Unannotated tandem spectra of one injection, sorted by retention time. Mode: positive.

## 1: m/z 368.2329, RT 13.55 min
91.054 1445; 105.070 1436; 107.084 845; 121.103 1289;
125.100 548; 135.119 770; 145.101 5264; 146.100 873;
149.059 619; 161.131 2720; 162.132 552; 163.112 1742;
173.094 1048; 179.143 3650; 189.127 807; 191.107 10000;
192.111 1478; 207.138 3044; 208.149 633; 209.118 817;
225.146 1355; 226.146 633; 241.194 538; 269.193 1218;
287.203 968; 297.184 2720; 298.184 784; 315.196 2058

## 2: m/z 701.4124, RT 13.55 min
144.102 290; 145.112 274; 180.142 316; 191.106 1014;
193.151 333; 207.136 536; 209.115 1647; 209.194 359;
225.147 1969; 226.155 493; 269.188 467; 287.191 1169;
288.194 322; 297.172 826; 305.209 789; 315.195 7837;
316.199 1980; 317.214 440; 333.206 10000; 334.207 3176;
335.216 654; 351.223 2291; 352.224 504; 352.379 333;
367.241 284; 573.794 456

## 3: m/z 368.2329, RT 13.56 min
91.057 1587; 95.085 672; 105.074 1841; 107.086 706;
121.098 1650; 125.095 983; 131.082 998; 135.113 701;
145.100 5415; 151.078 1100; 161.132 3599; 163.112 1763;
173.096 891; 179.142 6035; 180.149 964; 189.132 750;
191.107 10000; 192.108 1816; 207.138 4534; 208.139 862;
208.171 692; 209.121 1091; 225.150 2064; 269.185 857;
297.186 2668; 315.200 1733; 315.240 808; 316.195 954

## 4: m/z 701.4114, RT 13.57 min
145.098 289; 179.144 1067; 191.108 982; 192.100 249;
207.143 359; 208.147 249; 209.108 1212; 210.117 259;
225.148 2583; 226.147 354; 229.212 249; 269.190 334;
287.198 828; 288.199 254; 297.177 862; 298.184 359;
305.204 1047; 315.194 7622; 315.348 434; 316.198 1560;
317.260 334; 333.204 10000; 334.212 1814; 335.200 339;
348.197 259; 351.217 3206; 352.221 498; 501.325 339

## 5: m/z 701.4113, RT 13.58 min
149.089 319; 175.172 336; 179.147 978; 191.103 1018;
207.134 444; 209.116 1309; 225.151 2366; 236.184 279;
279.159 410; 287.201 995; 288.203 364; 297.177 529;
299.206 392; 305.213 882; 306.216 336; 313.175 341;
315.194 7959; 316.199 1888; 317.200 370; 333.205 10000;
333.319 933; 334.210 2366; 335.212 626; 349.197 381;
351.216 2661; 352.214 950; 636.183 364

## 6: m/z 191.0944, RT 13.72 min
65.040 806; 67.052 1261; 77.039 2964; 79.055 3120;
81.071 1351; 91.054 10000; 92.056 1287; 93.035 721;
93.070 2729; 103.053 1748; 105.071 7759; 107.049 2715;
107.082 1235; 115.054 1514; 116.069 1000; 117.070 6431;
119.086 2930; 128.062 793; 129.068 1039; 130.076 1709;
131.050 721; 131.083 1130; 135.044 4900; 136.043 962;
143.086 1144; 145.100 5464; 147.080 2106; 155.056 695

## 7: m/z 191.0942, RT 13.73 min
65.038 605; 67.054 687; 77.038 1948; 79.054 2595;
81.069 1505; 91.054 10000; 93.072 2208; 103.055 850;
105.071 4966; 107.049 2018; 107.086 1118; 115.056 1078;
116.060 764; 117.071 4412; 118.073 671; 119.085 1906;
121.063 547; 128.066 602; 129.069 784; 130.076 2177;
131.085 1742; 135.044 5376; 143.083 935; 145.101 6104;
146.101 772; 147.079 1827; 149.096 869; 155.088 536

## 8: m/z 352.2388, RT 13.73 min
81.070 558; 91.055 1251; 93.070 780; 95.085 704;
105.068 1399; 107.084 908; 109.100 1747; 119.085 533;
121.100 635; 131.085 771; 133.101 965; 135.117 547;
137.097 582; 145.101 5430; 146.103 847; 147.117 1004;
151.075 681; 163.112 1288; 173.097 1316; 181.121 429;
191.107 10000; 192.109 1591; 209.153 1499; 253.195 740;
271.208 663; 299.198 2771; 300.203 778; 317.213 630

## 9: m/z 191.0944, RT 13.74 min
65.043 569; 67.055 593; 77.038 1914; 79.055 3586;
81.070 1730; 91.054 10000; 92.058 814; 93.071 1877;
95.047 630; 103.056 826; 105.033 585; 105.070 7217;
107.050 1493; 107.083 1194; 115.056 765; 116.058 699;
117.070 6084; 119.084 2314; 128.059 777; 129.070 728;
130.079 2629; 131.053 540; 131.082 1403; 135.044 5068;
143.087 605; 145.101 5635; 146.106 687; 147.079 1423

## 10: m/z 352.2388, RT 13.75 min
81.070 640; 91.055 1081; 93.070 580; 95.086 776;
105.070 1241; 107.087 854; 109.102 1616; 119.085 627;
121.102 532; 131.084 635; 133.101 1058; 135.116 820;
137.096 475; 145.101 5928; 146.105 595; 147.117 1260;
151.076 643; 163.112 1460; 173.096 1447; 191.107 10000;
192.109 1945; 209.115 902; 209.151 1809; 253.196 619;
271.206 1016; 281.191 487; 299.201 1908; 317.213 635

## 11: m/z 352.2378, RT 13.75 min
81.068 726; 91.055 1196; 93.070 879; 95.086 451;
105.068 1395; 107.087 699; 109.101 1616; 119.084 626;
121.102 547; 131.085 431; 133.101 864; 135.042 427;
135.115 915; 145.101 4729; 146.105 750; 147.081 467;
147.117 864; 151.073 798; 163.112 1512; 173.096 1371;
191.108 10000; 192.109 1366; 209.117 629; 209.152 1047;
253.197 562; 271.203 900; 299.199 2352; 317.215 537

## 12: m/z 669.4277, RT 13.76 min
109.099 280; 143.083 147; 145.100 853; 146.110 156;
147.109 198; 149.052 139; 151.075 252; 163.110 283;
177.097 164; 189.122 145; 191.107 4504; 192.112 408;
209.119 10000; 210.118 1995; 211.116 269; 211.146 212;
271.204 371; 281.185 249; 289.218 1037; 299.200 2693;
300.202 649; 301.203 224; 317.210 7910; 318.215 1323;
319.234 167; 335.223 3462; 336.225 1351; 338.225 159

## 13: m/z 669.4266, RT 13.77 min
124.086 214; 145.100 974; 146.103 206; 163.113 344;
179.146 279; 191.108 4258; 192.109 703; 209.116 10000;
209.220 222; 210.123 1185; 211.122 199; 225.161 218;
271.203 428; 281.182 309; 289.215 703; 290.214 321;
299.202 1589; 300.201 673; 317.210 5137; 317.319 233;
318.214 1349; 335.225 3203; 336.229 1127; 345.178 199;
635.246 187

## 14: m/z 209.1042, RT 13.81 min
65.044 709; 67.055 2405; 69.069 730; 79.055 3608;
81.070 3557; 83.048 1038; 91.055 5459; 93.069 2435;
95.085 956; 105.069 3638; 107.050 1562; 107.086 3320;
115.056 781; 117.070 2302; 118.072 1028; 119.084 1902;
121.101 812; 130.078 884; 131.083 873; 135.044 6216;
143.085 1049; 145.100 10000; 146.101 1295; 147.083 1603;
149.082 1326; 163.110 1110; 173.100 771; 191.107 720

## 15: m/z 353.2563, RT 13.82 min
67.055 474; 81.071 614; 91.054 1168; 93.069 618;
95.085 1115; 105.070 1884; 107.084 1270; 109.100 1886;
121.099 851; 131.089 618; 133.100 1064; 135.118 1146;
145.100 6748; 146.103 804; 147.116 1008; 151.074 742;
163.113 1544; 173.098 1168; 175.107 565; 175.148 492;
191.107 10000; 192.109 1713; 209.151 1628; 253.194 1208;
271.208 1268; 299.198 2003; 300.201 927; 317.213 612

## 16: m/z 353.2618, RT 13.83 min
81.069 1383; 91.053 1566; 93.070 1154; 95.085 1055;
105.069 1361; 107.084 1377; 109.100 2546; 121.101 781;
131.086 1058; 133.105 1142; 135.121 1025; 145.101 5703;
147.117 1398; 149.130 731; 151.076 656; 159.116 989;
161.128 764; 163.113 1346; 165.127 649; 173.097 1753;
173.125 649; 191.107 10000; 192.112 1394; 209.151 1719;
261.222 941; 271.204 1067; 281.192 695; 299.200 2563

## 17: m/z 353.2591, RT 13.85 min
67.057 926; 79.055 721; 81.070 1135; 91.054 1458;
93.070 1389; 95.085 1517; 105.071 2081; 107.087 1393;
109.101 2032; 119.086 865; 121.097 1473; 131.085 946;
133.103 1027; 135.117 1168; 145.101 5928; 146.105 922;
147.080 777; 147.116 1168; 149.129 822; 151.074 1115;
163.114 1349; 173.099 1321; 191.106 10000; 192.109 2150;
209.152 2009; 261.222 1107; 271.205 850; 299.200 2749

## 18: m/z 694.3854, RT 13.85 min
85.033 762; 93.071 851; 123.119 619; 124.127 575;
131.052 884; 145.049 2155; 159.113 1005; 163.062 3159;
173.204 795; 177.165 795; 238.045 685; 243.211 2155;
261.220 5513; 261.262 1746; 262.220 994; 335.259 1304;
353.268 10000; 354.269 1591; 355.263 597; 355.301 552;
357.208 564; 358.199 575; 358.691 564; 409.260 552;
533.795 674

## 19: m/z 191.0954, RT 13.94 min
67.053 845; 77.039 1595; 79.055 4607; 81.071 1300;
91.054 10000; 93.070 2556; 95.048 519; 95.082 660;
103.052 1249; 103.076 762; 104.060 731; 105.070 7920;
107.052 2568; 107.085 909; 115.055 1351; 117.070 6304;
119.087 1410; 121.062 871; 129.071 1160; 130.079 2888;
131.080 858; 135.043 7378; 136.046 1006; 143.088 685;
145.102 7070; 146.107 826; 147.082 2627; 149.059 500

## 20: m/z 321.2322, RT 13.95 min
67.054 1324; 81.070 2617; 85.064 2888; 91.055 4370;
93.070 3223; 95.086 1157; 105.070 3743; 107.084 4370;
109.101 2617; 117.067 1710; 119.085 4495; 121.103 2627;
131.084 3452; 133.101 7061; 134.109 1095; 135.115 2502;
137.096 1042; 145.099 2013; 147.079 1157; 147.111 1616;
149.129 3452; 159.117 10000; 160.118 2566; 161.132 1720;
163.146 1669; 173.130 2607; 177.129 2043; 191.144 1293

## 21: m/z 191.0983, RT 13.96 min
67.053 841; 77.038 1853; 79.055 3613; 81.068 2717;
83.050 857; 91.053 10000; 93.070 3279; 103.056 1230;
105.069 7764; 107.049 2189; 107.082 1768; 109.074 600;
115.055 1160; 116.063 763; 117.070 5273; 119.084 2632;
120.093 701; 129.068 1246; 130.077 3303; 131.048 569;
131.082 1776; 133.101 615; 135.043 9243; 145.102 7261;
146.105 849; 147.080 2773; 149.064 1021; 157.069 592

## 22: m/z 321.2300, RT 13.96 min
67.055 1423; 79.052 1196; 81.070 3879; 85.065 2957;
91.054 3196; 93.069 4326; 95.085 2749; 105.070 2294;
107.085 3066; 109.100 2695; 117.069 1272; 119.085 4055;
121.062 1467; 121.103 3457; 131.087 1598; 133.102 10000;
134.104 1239; 135.115 3359; 145.100 2108; 147.119 2108;
149.132 2620; 157.100 1631; 159.117 9707; 160.121 1837;
161.134 1652; 177.127 2467; 191.143 2664; 209.152 1870

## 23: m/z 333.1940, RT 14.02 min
67.054 936; 79.053 1873; 81.069 1442; 91.054 2073;
93.071 1676; 95.085 2683; 105.069 1829; 107.087 2015;
109.101 2135; 119.087 1256; 121.101 1208; 131.084 2030;
133.100 2283; 135.046 1658; 135.116 1356; 137.092 735;
143.084 836; 145.101 5884; 147.082 2035; 147.116 1666;
149.095 955; 159.116 611; 161.099 1151; 163.109 2292;
173.098 1213; 191.105 10000; 209.167 645; 299.209 1050

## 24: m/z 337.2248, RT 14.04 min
67.052 1885; 69.071 1138; 79.054 1166; 81.071 3069;
91.053 3992; 93.070 3918; 95.085 6167; 105.069 3525;
107.084 4329; 109.100 5698; 119.087 1222; 121.104 1549;
133.104 3396; 135.116 3367; 145.102 4663; 146.105 2155;
147.080 1893; 147.112 3396; 149.128 1586; 159.111 2090;
163.114 2183; 173.094 1595; 173.125 1073; 175.112 1100;
175.144 1082; 191.106 10000; 192.113 1632; 193.112 1399

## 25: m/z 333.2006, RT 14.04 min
67.054 958; 79.055 958; 81.070 1698; 91.054 2852;
93.070 1884; 95.085 2233; 105.068 2325; 107.085 3103;
109.102 3982; 119.087 1168; 121.103 912; 131.084 777;
133.102 3064; 135.045 1088; 135.115 1912; 143.085 1116;
145.102 6729; 147.079 1968; 147.115 1655; 149.093 856;
149.133 804; 151.073 1116; 161.095 1884; 163.111 1875;
173.095 2037; 191.107 10000; 209.155 730; 299.199 754

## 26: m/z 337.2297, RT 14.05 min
67.055 1655; 79.053 1930; 81.069 3711; 91.055 3623;
93.071 3018; 95.085 2810; 105.068 2037; 107.085 4504;
109.102 4456; 119.086 2135; 131.088 1577; 133.100 4133;
135.046 1273; 135.117 4888; 145.100 8589; 146.105 2302;
147.081 1381; 147.121 1538; 148.082 1802; 149.094 1519;
149.127 1439; 159.116 2615; 161.095 1332; 161.134 1949;
163.118 2272; 173.096 3320; 191.106 10000; 192.109 3008

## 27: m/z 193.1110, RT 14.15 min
65.034 1122; 67.055 981; 77.037 2277; 79.053 3430;
91.054 10000; 93.070 3118; 94.081 745; 105.070 4875;
106.073 1327; 107.047 842; 107.088 712; 108.047 863;
115.054 561; 117.074 1100; 119.048 755; 119.088 1262;
129.068 1230; 131.084 1359; 133.056 669; 133.104 1057;
135.039 550; 135.081 745; 142.079 1165; 145.058 647;
145.100 1898; 147.113 583; 149.097 2578; 175.121 1111

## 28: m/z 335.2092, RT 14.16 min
79.052 2175; 81.070 3152; 91.055 5586; 93.070 2781;
95.083 3174; 105.070 4915; 107.084 1962; 109.100 4700;
119.086 2803; 121.102 2032; 123.079 1648; 131.085 2524;
133.101 5273; 135.117 1976; 145.102 10000; 147.081 3994;
147.117 3623; 157.100 1976; 159.116 1932; 161.095 2168;
163.110 2354; 173.095 1470; 173.128 1733; 175.111 6909;
185.131 1669; 191.109 6265; 193.125 1890; 271.207 1533

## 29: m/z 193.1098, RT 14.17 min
65.034 999; 67.052 1165; 77.039 1030; 79.055 3589;
81.071 2019; 83.049 781; 91.054 10000; 92.059 1322;
93.072 2050; 95.052 687; 105.070 5454; 106.074 791;
107.050 697; 107.088 833; 115.056 666; 117.069 1477;
119.045 1041; 119.077 666; 121.103 1093; 128.062 978;
129.071 1530; 131.087 1696; 133.065 1061; 133.104 957;
142.079 1259; 145.098 1281; 146.106 718; 149.096 1613

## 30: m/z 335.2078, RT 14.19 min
79.055 1625; 81.071 2996; 91.053 6982; 93.068 2383;
95.084 2773; 105.070 4329; 107.085 2734; 109.102 4573;
119.087 1985; 121.105 2588; 127.112 1635; 129.072 1625;
131.085 2189; 133.100 3308; 143.089 1605; 145.102 7969;
147.083 4834; 147.116 6382; 149.093 2617; 157.101 2267;
159.118 1635; 161.094 3240; 173.094 2120; 175.112 10000;
189.086 2306; 191.108 4514; 193.120 3093; 203.140 2032

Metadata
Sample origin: Eremophila aureivisca
Acquired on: micrOTOF-Q II
Sample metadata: material: leaf extract; setting: eremean; phylogenetic clade: h
Project: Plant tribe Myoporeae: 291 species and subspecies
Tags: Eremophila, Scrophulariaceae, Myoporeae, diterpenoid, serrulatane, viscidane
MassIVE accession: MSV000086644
